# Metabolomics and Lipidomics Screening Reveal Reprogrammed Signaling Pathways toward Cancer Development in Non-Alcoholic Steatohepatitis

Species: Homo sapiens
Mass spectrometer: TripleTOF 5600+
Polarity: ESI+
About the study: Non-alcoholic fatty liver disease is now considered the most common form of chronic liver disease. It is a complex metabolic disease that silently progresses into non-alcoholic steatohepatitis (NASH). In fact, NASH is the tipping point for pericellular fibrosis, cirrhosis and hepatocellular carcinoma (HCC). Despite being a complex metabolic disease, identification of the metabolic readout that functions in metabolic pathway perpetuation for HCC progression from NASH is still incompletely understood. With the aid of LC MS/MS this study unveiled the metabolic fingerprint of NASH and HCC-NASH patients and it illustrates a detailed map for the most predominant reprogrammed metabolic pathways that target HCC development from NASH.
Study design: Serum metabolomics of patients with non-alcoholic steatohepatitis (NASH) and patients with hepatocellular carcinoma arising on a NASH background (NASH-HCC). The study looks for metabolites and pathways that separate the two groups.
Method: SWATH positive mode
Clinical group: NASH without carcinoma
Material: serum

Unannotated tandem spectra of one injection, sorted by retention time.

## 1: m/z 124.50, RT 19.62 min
118.0867	999
59.0497	783
121.0303	656
65.0396	646
58.0665	632
77.0396	240
72.0824	232
59.0736	201
91.0556	197
120.0800	161
92.0496	147
122.0952	139
73.0651	131
114.0904	127
55.0201	123
107.0708	123
81.0678	119
61.0300	104
106.0646	103
119.0917	101
66.0409	89
117.0660	86
71.0620	84
93.0362	83
109.0737	83
103.0548	81
56.0510	80
116.0606	79

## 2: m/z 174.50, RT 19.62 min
158.1539	999
149.0226	834
135.0421	312
157.0843	192
170.0965	181
121.0280	175
163.0389	173
93.0652	148
158.0917	143
65.0382	132
89.0601	131
130.0642	131
163.1223	128
172.1030	123
102.0891	116
152.1389	116
135.0886	106
162.1159	101
131.0667	94
91.0531	93
145.0622	89
77.0393	88
150.0264	87
171.1474	85
105.0701	85
115.0535	82
156.0853	81
128.0672	80

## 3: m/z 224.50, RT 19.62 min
149.0228	999
205.1583	526
159.0630	203
220.1832	185
177.0548	178
150.0257	173
129.0691	149
206.1660	135
217.1055	135
121.0288	127
165.0636	126
161.0917	122
195.1241	121
219.1770	121
203.1409	117
207.1612	98
131.0877	97
145.1016	96
211.1613	95
119.0846	92
158.0289	88
161.1273	86
221.0775	83
219.0671	83
171.1123	83
177.1289	81
163.0908	81
146.1040	79

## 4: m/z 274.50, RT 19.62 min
149.0228	999
150.0259	271
205.0876	77
256.3000	54
57.0709	41
121.0287	41

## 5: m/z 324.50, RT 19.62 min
181.0865	999
237.1500	527
149.0608	419
107.0502	301
317.1158	233
300.3544	202
310.2403	184
304.3028	171
305.2787	143
295.2283	141
147.0806	140
301.1408	109
238.1510	105
309.2462	103
182.0889	102
311.2453	102
281.2502	100
307.2654	89
277.2219	80
133.0957	71
313.2690	69
151.0983	69
57.0708	60
318.1202	59
294.2592	58
219.0559	57
149.0257	56
264.2594	53

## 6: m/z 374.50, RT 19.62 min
349.2722	999
331.2633	917
329.2478	719
347.2571	610
149.0230	599
319.2649	469
368.3150	456
343.2658	398
350.2895	322
227.2016	309
303.2805	300
332.2658	276
301.2510	273
365.2643	272
259.2298	250
355.2707	245
353.2642	244
161.1319	232
305.2472	231
133.1008	231
361.2722	227
135.1151	221
163.0738	211
357.2816	207
317.2442	200
313.2527	194
348.2621	192
333.2742	187

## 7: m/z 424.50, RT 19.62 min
403.3179	999
421.3275	804
387.3249	661
405.3321	499
401.2876	492
385.3042	489
393.3123	411
373.2836	381
391.2861	379
419.3211	343
411.3250	332
409.3115	311
422.3246	308
185.1172	305
375.3206	275
412.3277	267
383.2925	265
402.3082	260
413.3232	260
405.2333	253
388.3212	252
389.3174	251
404.3215	249
406.2804	238
403.2222	236
223.1671	236
355.2651	233
359.2868	215

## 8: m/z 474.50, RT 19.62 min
465.3586	999
447.3496	997
461.3247	980
421.3317	801
463.3411	760
403.3199	720
445.3306	653
429.3394	572
341.3056	531
464.3297	459
411.3256	436
459.3032	430
427.3210	418
341.0191	414
437.3312	411
445.1199	372
419.3211	363
448.3561	331
401.3217	329
466.3614	327
449.3611	325
462.3286	319
439.3451	303
223.1650	296
405.3328	296
385.3094	272
277.2177	268
415.3206	254

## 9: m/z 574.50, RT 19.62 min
562.3279	999
563.3337	590
503.2563	492
564.3315	391
104.1077	185
504.2604	159
565.3341	119
505.2572	79
524.3698	44

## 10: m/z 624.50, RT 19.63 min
562.3267	999
610.1844	579
355.0685	380
546.3496	356
611.1809	317
619.4807	284
563.3276	272
612.1746	270
617.4171	268
611.3557	220
184.0737	212
620.2794	193
615.4415	191
503.2500	182
618.4154	174
604.4088	140
620.4858	131
621.4245	126
356.0703	123
564.3239	119
613.1839	118
487.2751	118
616.1823	113
607.4446	105
617.1879	102
104.1065	99
547.3546	97
221.0816	95

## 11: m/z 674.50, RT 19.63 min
184.0724	999
655.3754	750
661.4391	635
562.3273	487
657.3737	360
656.3825	354
663.4286	334
666.4641	311
665.4464	256
662.4373	241
664.4340	162
659.4047	161
563.3314	139
546.3446	131
429.0890	130
341.0154	116
616.1825	103
133.0832	101
355.0724	95
667.4553	94
653.4040	93
670.4766	92
658.3772	91
547.3486	81
430.0872	78
564.3255	78
617.2241	74
461.3709	74

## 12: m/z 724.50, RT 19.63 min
722.4965	999
713.4902	545
562.3212	538
184.0723	433
714.4980	248
701.4050	234
706.5069	195
563.3331	165
705.4822	147
724.5098	122
700.4080	110
654.4307	103
715.5167	92
704.4170	86
720.5631	85
564.3313	80
716.5253	71
718.5442	69
708.4752	65
503.2519	65
718.4423	62
719.4584	58
717.5641	56
546.3458	54
655.4347	53
308.0901	52
707.5084	50
703.4269	49

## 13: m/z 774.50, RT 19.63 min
758.5723	999
759.5754	547
184.0745	416
760.5851	320
766.5445	133
761.5894	129
562.3268	81
737.4553	55
185.0763	52
767.5541	41
738.4483	41

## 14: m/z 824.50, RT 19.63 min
810.5883	999
808.5885	799
806.5618	637
820.5276	628
184.0750	578
811.5726	562
562.3279	540
822.5334	492
809.5952	394
807.5720	309
821.5264	307
804.5487	283
813.5475	242
812.5964	211
563.3308	137
546.3536	122
800.5613	122
814.5366	120
763.4657	102
811.6608	94
819.5828	92
761.4585	88
564.3276	88
503.2545	83
815.6558	82
816.5086	77
747.4824	73
818.6227	72

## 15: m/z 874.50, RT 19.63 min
562.3278	999
546.3526	414
563.3327	276
854.5910	237
858.5537	206
855.5674	193
856.5600	174
796.5179	155
547.3594	150
503.2566	133
850.5938	129
869.5667	121
872.5493	108
564.3314	105
871.4469	103
863.4410	98
865.5862	94
853.6129	94
852.5508	94
870.0566	90
862.4515	85
504.2526	82
854.4822	80
505.3118	75
857.3029	71
524.3784	70
867.6006	68
603.5437	67

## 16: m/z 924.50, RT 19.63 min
546.3517	999
562.3237	998
547.3553	417
563.3246	378
564.3232	162
548.3531	90
503.2474	89
524.3713	72
920.9926	68
910.6055	67
796.5261	63
922.0174	59
919.5145	58
905.5012	56
909.2587	56
909.4872	49
922.6429	48
796.3293	46
913.6199	45
906.0195	45
907.5137	40
908.4355	40

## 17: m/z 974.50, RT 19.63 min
562.3238	999
546.3492	892
547.3539	380
563.3231	336
564.3287	120
524.3680	85
951.5907	52
503.2460	48
548.3572	48
487.2732	45
958.6025	41
965.6445	40

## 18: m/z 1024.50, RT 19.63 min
562.3264	999
546.3532	655
563.3284	336
547.3553	220
524.3710	212
564.3218	170
525.3777	77
1008.6950	56
1012.6929	54
1010.7042	46
1006.6678	42

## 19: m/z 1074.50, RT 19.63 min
562.3286	999
546.3546	428
563.3327	353
1069.7150	212
547.3570	176
1070.7192	175
564.3303	168
1054.7185	83
1066.6665	75
1050.7131	71
1071.7015	70
1068.6943	68
1064.6792	65
1067.6733	59
1052.6710	56
1053.7069	55
1055.7137	49
524.3671	47
1051.7018	41

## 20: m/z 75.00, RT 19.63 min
59.0487	999
53.0018	156
69.0424	118
60.0450	83
70.0633	72
55.0531	51
72.0811	47

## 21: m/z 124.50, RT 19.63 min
118.0863	999
65.0380	838
59.0504	837
58.0650	679
121.0292	540
73.0644	300
77.0376	297
108.0784	270
91.0533	260
107.0527	175
70.0647	164
109.0082	162
122.0918	155
93.0574	150
93.0335	150
59.0724	149
72.0801	136
119.0891	133
84.0805	129
82.0666	126
61.0364	121
92.0490	115
55.0545	104
57.0699	100
81.0681	99
79.0555	98
60.0514	93
56.0497	90

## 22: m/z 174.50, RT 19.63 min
158.1537	999
149.0221	571
170.0971	204
158.0946	185
135.0425	182
143.0832	172
157.0948	151
57.0681	140
102.0896	137
105.0690	136
163.0391	135
152.1430	127
65.0384	112
162.1145	107
107.0475	106
115.0538	103
117.0635	98
163.1362	92
133.0999	90
55.0538	89
91.0538	86
135.1076	84
171.1508	83
156.0764	83
144.0825	79
111.0815	79
171.0997	78
107.0810	78

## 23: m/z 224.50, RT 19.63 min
149.0247	999
205.1601	645
220.1837	210
159.0694	171
177.1271	164
219.1774	144
73.0652	136
206.1642	134
135.1172	113
121.0293	105
217.1081	103
91.0559	101
145.1010	96
207.1743	92
69.0703	91
129.0708	90
157.0967	90
141.0007	87
119.0874	84
165.0601	82
214.0921	80
155.0743	80
57.0714	79
177.0550	78
215.0985	78
207.1204	77
158.0276	71
131.0877	71

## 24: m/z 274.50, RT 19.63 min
149.0232	999
150.0278	159
205.0867	59
121.0271	41

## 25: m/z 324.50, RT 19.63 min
181.0852	999
237.1485	534
149.0599	524
107.0497	364
300.3539	235
310.2404	208
295.2273	204
317.1152	192
304.2989	170
147.0801	163
313.2756	153
182.0880	147
301.1393	133
277.2175	104
149.0269	95
309.2416	91
281.2447	90
312.3337	83
163.1085	81
151.0982	78
219.1751	72
219.0533	71
307.2585	69
305.3005	69
318.1117	68
91.0541	68
245.2227	68
291.2541	63

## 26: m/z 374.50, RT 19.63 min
331.2627	999
349.2756	867
149.0230	558
347.2553	549
319.2614	494
329.2458	458
343.2650	380
350.2833	317
332.2652	282
317.2475	274
368.3155	248
305.2454	242
361.2738	227
313.2515	224
287.2365	220
333.2742	218
163.0736	214
335.2698	210
330.2462	194
301.2504	187
307.2605	177
353.2646	173
325.2529	166
355.2628	161
365.2729	160
135.1169	157
336.3257	156
348.2645	151

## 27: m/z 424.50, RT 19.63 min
421.3267	999
403.3186	907
401.3041	788
387.3242	659
405.3337	471
419.3118	441
391.2816	401
422.3311	383
407.2805	337
411.3229	312
355.2631	300
413.3351	287
404.3264	280
185.1191	274
375.3202	270
405.2387	270
385.3072	263
373.2779	248
383.2995	244
389.3046	243
403.2231	241
393.3176	240
377.3250	235
412.3215	224
359.2910	212
395.3075	207
249.1831	193
415.3133	187

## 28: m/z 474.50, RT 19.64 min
447.3463	999
461.3283	957
465.3594	886
463.3440	746
421.3301	652
429.3378	648
403.3213	572
341.3050	566
445.3279	553
464.3223	474
411.3308	354
445.1161	346
449.3609	344
459.3131	344
419.3300	338
341.0186	330
462.3252	330
437.3380	303
427.3236	292
385.3121	288
439.3403	275
448.3510	271
429.0893	270
387.3266	268
443.3174	259
451.3383	256
277.2192	247
375.3251	245

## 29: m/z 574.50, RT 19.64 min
562.3265	999
563.3316	595
503.2548	449
564.3307	350
504.2592	165
104.1072	161
565.3349	108
524.3736	84
505.2557	83

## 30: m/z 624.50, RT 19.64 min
562.3239	999
610.1791	548
546.3483	475
617.4144	459
611.1794	420
355.0678	400
563.3240	376
619.4840	274
612.1824	260
487.2823	212
620.2748	212
616.1753	188
615.4361	181
618.4223	180
184.0737	167
611.3615	166
221.0826	160
617.1823	145
608.4099	142
605.4214	137
622.2844	135
356.0719	129
609.4547	129
606.3978	128
564.3199	123
503.2552	122
547.3534	118
605.3285	115

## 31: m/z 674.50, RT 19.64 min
184.0723	999
655.3763	709
661.4319	425
562.3245	377
656.3838	275
663.4303	206
667.4464	189
664.4232	189
666.4744	183
662.4586	177
657.3740	150
429.0891	122
563.3260	121
133.0849	107
665.4088	103
546.3437	101
616.1870	95
659.3950	89
430.0854	85
185.0748	75
658.4023	75
654.4370	74
657.4441	73
342.0146	71
547.3464	70
653.4319	70
669.3800	69

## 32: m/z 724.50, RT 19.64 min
722.5042	999
713.4975	500
562.3287	486
184.0752	452
714.4938	221
724.5100	197
701.4127	169
563.3304	164
700.4061	161
715.5002	136
705.4695	131
708.4865	131
713.3978	111
702.4120	109
704.4191	95
712.1939	92
706.4822	82
717.5620	78
654.4207	77
716.4437	74
721.4855	68
703.4316	67
704.5754	66
707.4811	66
503.2492	64
709.4219	64
705.5256	61
564.3362	60

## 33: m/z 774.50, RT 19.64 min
758.5662	999
759.5722	527
184.0737	390
760.5812	314
761.5858	138
766.5316	116
562.3241	75
767.5431	53
737.4507	47
185.0778	44

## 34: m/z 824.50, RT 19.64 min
810.5938	999
806.5705	688
808.5805	643
184.0748	610
562.3250	588
811.5920	570
820.5273	534
822.5305	526
807.5720	344
809.5822	327
821.5348	309
804.5461	274
805.5500	234
813.5483	233
563.3340	159
763.4477	150
814.5466	140
546.3513	133
800.5454	120
815.5938	119
812.6064	101
812.5239	95
806.4629	90
809.4637	77
822.2496	71
821.7335	67
802.5541	64
758.5773	62

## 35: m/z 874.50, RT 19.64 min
562.3205	999
563.3329	396
546.3505	332
854.5900	255
855.5882	248
564.3200	171
796.5150	160
865.5414	126
861.5197	126
872.5567	119
862.5399	117
798.5369	114
872.4619	111
860.5542	110
857.5151	106
547.3556	104
854.4563	98
863.5922	94
871.4638	91
503.2561	90
861.6437	87
863.2758	86
871.5521	83
869.5092	79
858.5762	79
870.1149	79
865.4769	78
676.4138	73

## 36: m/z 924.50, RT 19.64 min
562.3262	999
546.3517	888
547.3522	307
563.3304	295
564.3214	185
524.3654	141
503.2461	82
487.2774	66
921.5546	64
548.3575	62
913.6231	51
525.3771	50
565.3256	47

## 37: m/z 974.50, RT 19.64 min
562.3280	999
546.3538	711
524.3737	339
563.3324	292
547.3529	236
525.3682	138
564.3297	99
548.3585	53
505.3451	48

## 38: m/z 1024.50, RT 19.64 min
562.3292	999
546.3557	689
563.3320	343
547.3599	221
564.3328	156
524.3737	131
1010.7014	75
1008.6918	57
548.3591	52
565.3304	52
503.2559	40

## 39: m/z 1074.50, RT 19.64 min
562.3283	999
546.3519	444
563.3297	388
1069.7052	218
1070.7083	203
564.3315	159
547.3544	140
1052.7085	89
1055.6710	69
1071.7200	66
1051.7107	60
1053.7100	60
1068.6755	58
1072.7112	49
1050.6982	44
503.2589	44
1067.9606	43
1068.9454	42
1054.7576	42
1060.6849	42

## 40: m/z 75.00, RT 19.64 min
59.0504	999
53.0026	153
69.0444	128
70.0666	63
60.0490	50
53.0395	42

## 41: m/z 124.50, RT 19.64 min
118.0855	999
65.0381	635
58.0642	598
59.0481	524
121.0280	448
59.0703	261
77.0373	208
93.0519	173
79.0530	163
119.0879	161
107.0499	151
93.0312	145
61.0285	139
122.0308	130
122.0972	126
73.0617	111
72.0798	107
62.9262	105
114.0920	104
81.0710	94
91.0524	93
121.0783	90
95.0823	83
70.0663	82
80.0506	80
80.0261	80
109.0088	77
108.0828	76

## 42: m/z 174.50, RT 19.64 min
158.1559	999
149.0248	769
135.0444	200
102.0928	180
163.1188	177
150.0272	168
162.1139	167
147.0811	165
158.1037	162
163.0390	152
73.0657	149
121.0297	125
105.0717	112
107.0852	102
128.0589	100
172.1066	99
93.0694	97
137.0900	97
171.1471	96
157.0826	95
149.1182	93
112.8967	91
81.0700	87
57.0710	86
167.1095	85
77.0380	82
156.0793	82
132.0805	81

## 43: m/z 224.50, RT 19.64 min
149.0245	999
205.1619	767
220.1853	340
159.0666	166
119.0849	164
93.0693	151
177.1294	150
219.1736	132
221.1496	132
131.0855	129
67.0536	127
121.1041	124
211.1217	120
133.0996	120
91.0545	118
121.0317	117
145.0983	113
206.1635	113
155.0685	111
95.0864	110
150.0292	109
163.1489	108
79.0543	103
147.1222	98
177.0586	97
105.0708	96
115.0546	93
217.1018	93

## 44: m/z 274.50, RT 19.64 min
149.0233	999
150.0271	105
205.0865	57
74.0974	42

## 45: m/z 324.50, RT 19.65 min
181.0851	999
237.1488	493
149.0591	460
107.0478	316
317.1117	292
300.3514	273
304.3002	229
301.1357	212
310.2371	174
147.0798	151
295.2267	150
313.2610	132
182.0878	129
277.2142	110
238.1501	98
149.0236	93
305.2560	91
57.0688	91
285.2519	84
133.0966	72
150.0619	70
318.1173	68
311.2370	66
112.8951	65
199.1534	63
163.0736	63
281.2426	63
310.3122	62

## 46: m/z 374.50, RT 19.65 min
331.2641	999
349.2778	919
149.0236	723
347.2592	647
319.2663	633
329.2500	542
343.2642	539
361.2758	459
368.3185	408
301.2563	326
317.2530	316
353.2665	315
305.2501	307
350.2788	305
367.2834	293
365.2766	274
135.1173	271
163.0781	271
333.2752	261
355.2685	261
335.2760	248
231.1947	243
147.0739	237
348.2638	236
365.2196	236
287.2378	235
366.2938	226
371.1066	213

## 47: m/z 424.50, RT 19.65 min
421.3293	999
403.3201	834
401.2949	558
405.3322	553
387.3311	514
419.3113	502
391.2841	436
411.3306	396
393.3069	376
413.3449	348
417.2370	345
383.2949	344
403.2250	339
389.3081	333
385.3071	327
375.3114	327
355.2643	323
409.2997	319
373.2744	313
402.3127	310
404.3252	308
422.3282	296
405.2372	263
359.2888	255
407.3295	245
369.3003	243
357.2701	242
345.2762	238

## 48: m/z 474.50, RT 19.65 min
461.3271	999
447.3503	982
465.3599	774
421.3337	639
445.3332	616
429.3379	577
463.3436	565
403.3258	554
427.3263	391
464.3370	370
411.3287	366
401.3220	356
341.3077	331
437.3369	322
448.3513	321
431.3482	312
445.1187	311
449.3601	309
341.0199	285
462.3276	284
385.3122	273
443.3174	257
419.3172	249
387.3241	245
467.3564	232
439.3427	231
429.0890	228
466.3617	227

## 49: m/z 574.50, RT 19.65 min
562.3241	999
563.3282	613
503.2531	508
564.3274	365
504.2535	203
104.1066	180
565.3302	111
505.2566	70
524.3696	48
567.3342	40

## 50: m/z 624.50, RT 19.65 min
562.3246	999
610.1788	606
546.3493	527
355.0685	415
617.4272	402
619.4791	369
611.1813	363
612.1801	352
611.3598	334
563.3285	317
618.4240	292
503.2543	244
607.3554	229
615.4247	217
616.1797	200
613.1804	194
184.0730	190
620.4796	176
612.3455	173
605.3292	171
613.3431	169
620.2814	165
604.3941	159
356.0660	138
616.3839	134
487.2799	130
621.3842	122
564.3317	122

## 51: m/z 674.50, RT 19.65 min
184.0750	999
655.3840	871
661.4433	502
656.3911	448
562.3317	398
662.4518	308
663.4408	283
666.4756	237
657.3998	194
664.4527	188
563.3295	169
665.4465	162
546.3593	161
659.3881	139
653.3919	127
429.0914	126
667.4714	118
291.2340	114
133.0881	109
660.4278	108
616.1877	102
341.0236	97
430.0965	89
671.4509	82
355.0698	79
669.4780	76
652.4114	74
185.0774	72
